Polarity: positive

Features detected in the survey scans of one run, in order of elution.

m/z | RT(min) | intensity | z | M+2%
163.101 | 0.07 | 1.1e1 | - | -
131.934 | 0.07 | 7.1e0 | - | -
115.964 | 0.08 | 8.1e0 | - | -
113.968 | 0.09 | 6.0e1 | - | -
186.959 | 0.10 | 3.0e1 | - | -
114.073 | 0.10 | 1.3e1 | - | -
144.985 | 0.10 | 4.8e0 | - | -
130.968 | 0.12 | 4.7e1 | - | -
139.034 | 0.13 | 8.1e0 | - | -
116.068 | 0.13 | 4.1e0 | - | -
109.957 | 0.13 | 2.0e0 | - | -
114.967 | 0.14 | 7.1e0 | - | -
145.934 | 0.14 | 1.8e1 | - | -
105.956 | 0.14 | 4.1e0 | - | -
185.989 | 0.15 | 4.1e0 | - | -
156.973 | 0.16 | 5.1e0 | - | -
145.937 | 0.18 | 2.6e1 | - | -
147.958 | 0.18 | 3.0e0 | - | -
135.953 | 0.20 | 1.3e1 | - | -
100.507 | 0.20 | 4.1e0 | - | -
114.971 | 0.21 | 9.1e0 | - | -
139.967 | 0.22 | 9.5e0 | - | -
451.785 | 0.22 | 2.0e0 | - | -
249.051 | 0.25 | 4.1e0 | - | -
139.020 | 0.26 | 9.5e0 | - | -
163.130 | 0.28 | 3.2e0 | - | -
149.048 | 0.29 | 9.6e0 | - | -
118.940 | 0.30 | 1.0e1 | - | -
153.950 | 0.30 | 3.0e0 | - | -
143.959 | 0.30 | 1.7e1 | - | -
107.949 | 0.30 | 1.2e1 | - | -
111.021 | 0.31 | 6.1e0 | - | -
272.898 | 0.31 | 2.0e0 | - | -
142.969 | 0.32 | 1.2e1 | - | -
115.078 | 0.32 | 3.0e0 | - | -
151.969 | 0.32 | 3.0e0 | - | -
284.930 | 0.32 | 2.0e0 | - | -
131.977 | 0.34 | 6.1e0 | - | -
131.934 | 0.35 | 3.0e0 | - | -
158.969 | 0.36 | 8.4e1 | - | -
